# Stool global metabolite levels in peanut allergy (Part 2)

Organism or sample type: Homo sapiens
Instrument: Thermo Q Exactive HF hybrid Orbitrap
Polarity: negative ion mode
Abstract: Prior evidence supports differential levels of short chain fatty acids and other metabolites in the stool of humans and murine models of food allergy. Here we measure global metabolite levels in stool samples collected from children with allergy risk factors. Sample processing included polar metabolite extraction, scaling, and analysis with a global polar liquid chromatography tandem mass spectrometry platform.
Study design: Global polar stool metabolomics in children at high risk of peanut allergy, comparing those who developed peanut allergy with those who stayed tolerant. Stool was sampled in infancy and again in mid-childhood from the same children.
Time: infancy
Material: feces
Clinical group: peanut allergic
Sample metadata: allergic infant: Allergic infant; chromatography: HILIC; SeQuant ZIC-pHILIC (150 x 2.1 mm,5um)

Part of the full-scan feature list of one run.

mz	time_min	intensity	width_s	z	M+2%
96.986	10.20	7.4e4	15	-	-
115.039	10.20	5.9e4	43	-	-
103.998	10.20	5.3e4	21	-	-
80.916	10.20	5.1e4	7	-	-
102.073	10.20	4.8e4	17	-	-
90.027	10.20	4.8e4	59	-	-
215.994	10.24	2.4e5	17	-	-
232.093	10.24	1.0e5	46	-	-
329.110	10.24	7.3e4	18	-	-
354.256	10.24	7.2e4	9	-	-
291.066	10.24	7.1e4	10	-	-
248.033	10.24	6.8e4	11	-	-
300.067	10.24	5.9e4	13	-	-
396.114	10.24	5.8e4	14	-	-
215.032	10.24	4.3e4	11	-	-
266.016	10.24	4.3e4	26	-	-
215.993	10.26	2.3e5	18	-	-
234.062	10.26	2.2e5	20	1	-
201.124	10.26	1.0e5	15	-	-
571.190	10.26	9.8e4	26	1	-
390.107	10.26	9.4e4	14	-	-
236.077	10.26	9.0e4	17	-	-
386.193	10.26	9.0e4	32	-	-
259.093	10.26	7.1e4	14	-	-
213.088	10.26	6.5e4	11	-	-
230.067	10.26	6.1e4	47	-	-
126.055	10.26	5.6e4	23	-	-
89.008	10.26	5.1e4	27	-	-
117.018	10.26	5.0e4	33	-	-
171.066	10.26	5.0e4	28	-	-
235.045	10.26	4.6e4	9	-	-
132.867	10.26	4.4e4	20	-	-
166.054	10.28	1.8e5	82	-	-
161.056	10.28	1.3e5	18	-	-
231.098	10.28	1.1e5	13	-	-
244.166	10.28	7.8e4	15	-	-
283.265	10.28	7.7e4	10	-	-
295.104	10.28	7.5e4	18	-	-
214.072	10.28	6.7e4	32	-	-
317.099	10.28	6.4e4	21	-	-
119.034	10.28	5.6e4	8	-	-
96.986	10.28	5.4e4	12	-	-
238.033	10.28	5.3e4	20	-	-
113.024	10.28	4.8e4	9	-	-
135.029	10.28	4.7e4	5	-	-
92.021	10.28	4.3e4	33	-	-
115.076	10.31	1.5e5	68	-	-
122.071	10.31	1.5e5	12	-	-
191.019	10.31	1.3e5	21	-	-
217.048	10.31	1.1e5	18	-	-
340.115	10.31	9.6e4	28	-	-
88.039	10.31	8.1e4	51	-	-
136.891	10.31	6.9e4	6	-	-
273.098	10.31	4.7e4	31	-	-
280.104	10.34	1.6e5	26	-	-
275.088	10.34	1.3e5	20	-	-
74.993	10.34	1.2e5	18	-	-
315.095	10.34	8.2e4	16	-	-
151.039	10.34	8.0e4	7	-	-
216.108	10.36	2.1e5	22	1	-
321.083	10.36	1.3e5	15	1	-
103.039	10.36	1.1e5	12	-	-
353.123	10.36	1.0e5	21	-	-
376.100	10.36	7.2e4	31	-	-
332.146	10.36	6.7e4	38	-	-
129.055	10.36	5.6e4	24	-	-
264.055	10.36	5.3e4	12	-	-
343.125	10.36	5.3e4	24	-	-
91.039	10.36	4.8e4	13	-	-
170.045	10.36	4.6e4	30	-	-
228.099	10.38	7.9e4	19	-	-
358.125	10.38	7.3e4	19	-	-
113.024	10.38	5.1e4	14	-	-
352.115	10.38	4.6e4	12	-	-
245.114	10.41	2.6e5	19	1	-
216.109	10.41	1.9e5	9	1	-
354.250	10.41	1.5e5	24	-	-
623.243	10.41	1.5e5	18	1	-
311.118	10.41	1.3e5	13	2	-
356.121	10.41	1.1e5	14	-	-
354.014	10.41	1.0e5	13	-	-
123.901	10.41	8.4e4	33	-	-
89.038	10.41	4.9e4	43	-	-
94.996	10.41	4.3e4	41	-	-
250.093	10.43	1.2e5	18	-	-
215.067	10.43	1.0e5	8	-	-
146.045	10.46	1.1e5	10	-	-
273.073	10.46	1.0e5	25	-	-
115.003	10.46	9.9e4	17	-	-
389.073	10.46	9.2e4	17	-	-
663.237	10.46	8.9e4	12	1	-
189.076	10.46	5.5e4	16	-	-
245.078	10.48	2.0e5	15	1	-
277.050	10.48	1.1e5	16	-	-
151.037	10.48	9.7e4	16	-	-
146.045	10.48	9.0e4	13	-	-
151.039	10.48	7.2e4	21	-	-
330.080	10.48	5.5e4	17	-	-
326.099	10.51	2.0e5	16	1	-
278.088	10.51	1.4e5	31	1	21
285.084	10.51	1.2e5	15	-	-
143.034	10.51	1.1e5	46	-	-
328.115	10.51	9.5e4	19	1	-
199.072	10.51	6.8e4	13	-	-
209.045	10.51	4.4e4	13	-	-
125.035	10.51	4.3e4	46	-	-
349.144	10.53	1.7e5	18	-	-
111.019	10.53	1.3e5	59	-	-
354.253	10.53	7.9e4	11	-	-
234.044	10.53	4.3e4	15	-	-
133.086	10.55	1.6e5	84	-	-
121.029	10.55	1.6e5	30	-	-
492.183	10.55	1.5e5	17	1	-
288.084	10.55	1.2e5	12	-	-
207.051	10.55	1.2e5	21	-	-
103.039	10.55	8.9e4	40	-	-
205.035	10.55	6.4e4	15	-	-
98.966	10.55	5.2e4	12	-	-
187.061	10.55	4.8e4	17	-	-
349.089	10.55	4.7e4	16	-	-
290.088	10.57	3.4e5	12	1	-
276.072	10.57	2.0e5	14	1	-
74.993	10.57	1.6e5	9	-	-
191.067	10.57	1.2e5	21	-	-
301.188	10.57	6.5e4	16	-	-
174.040	10.59	2.2e5	13	-	-
87.008	10.59	9.9e4	86	-	-
201.040	10.59	7.8e4	21	-	-
91.039	10.59	5.7e4	12	-	-
89.039	10.59	4.5e4	11	-	-
331.199	10.62	5.4e4	19	-	-
115.058	10.66	5.8e4	14	-	-
115.003	10.66	4.9e4	8	-	-
94.963	10.66	4.7e4	29	-	-
211.083	10.69	1.1e5	18	-	-
325.115	10.69	4.8e4	17	-	-
469.168	10.69	4.2e4	16	-	-
403.136	10.71	6.8e4	16	-	-
272.089	10.71	5.5e4	20	-	-
189.059	10.73	2.0e5	14	-	-
258.073	10.73	5.3e4	17	-	-
90.027	10.73	4.5e4	22	-	-
142.050	10.78	9.1e4	27	-	-
148.043	10.78	5.9e4	36	-	-
681.284	10.80	2.1e5	25	1	8
230.013	10.80	1.2e5	14	-	-
377.120	10.80	1.0e5	19	1	-
339.093	10.80	7.5e4	29	-	-
175.061	10.80	5.9e4	50	-	-
324.120	10.80	5.0e4	17	-	-
91.039	10.80	4.7e4	28	-	-
228.062	10.82	8.6e4	15	-	-
123.901	10.82	5.8e4	24	-	-
315.094	10.85	8.8e4	16	-	-
434.178	10.85	6.6e4	15	2	-
129.055	10.85	5.0e4	15	-	-
89.008	10.85	4.7e4	25	-	-
96.976	10.85	4.7e4	19	-	-
231.098	10.87	3.5e5	15	1	25
281.027	10.87	2.9e5	15	1	11
118.026	10.87	2.5e5	9	-	-
869.362	10.87	1.2e5	17	1	-
255.051	10.87	1.1e5	13	-	-
129.019	10.87	9.0e4	17	-	-
262.057	10.87	7.8e4	18	-	-
232.965	10.87	7.7e4	12	-	-
189.076	10.87	7.4e4	12	-	-
216.030	10.87	7.0e4	13	-	-
218.078	10.87	6.9e4	23	-	-
262.093	10.87	5.5e4	10	-	-
244.028	10.87	4.8e4	12	-	-
357.141	10.87	4.8e4	27	-	-
213.040	10.87	4.6e4	12	-	-
207.033	10.87	4.5e4	17	-	-
407.096	10.87	4.5e4	18	-	-
468.173	10.87	4.2e4	15	-	-
158.043	10.91	1.3e5	13	-	-
206.066	10.91	1.2e5	17	1	-
158.030	10.91	1.0e5	12	-	-
173.009	10.91	1.0e5	18	-	-
151.039	10.91	6.6e4	12	-	-
140.032	10.91	6.2e4	11	-	-
382.135	10.91	5.7e4	28	-	-
350.048	10.91	5.7e4	12	-	-
515.236	10.91	5.4e4	22	-	-
445.131	10.91	5.4e4	10	-	-
153.019	10.91	5.4e4	10	-	-
259.091	10.91	5.2e4	9	-	-
234.098	10.91	5.1e4	13	-	-
139.984	10.91	5.0e4	9	-	-
501.193	10.91	4.4e4	9	-	-
215.032	10.91	4.3e4	15	-	-
123.061	10.93	3.4e5	11	-	-
232.082	10.93	2.8e5	15	1	-
274.093	10.93	2.8e5	30	1	-
254.067	10.93	2.0e5	14	1	-
333.094	10.93	1.0e5	23	1	-
119.034	10.93	9.1e4	42	-	-
359.193	10.93	7.9e4	9	-	-
237.061	10.93	6.8e4	53	-	-
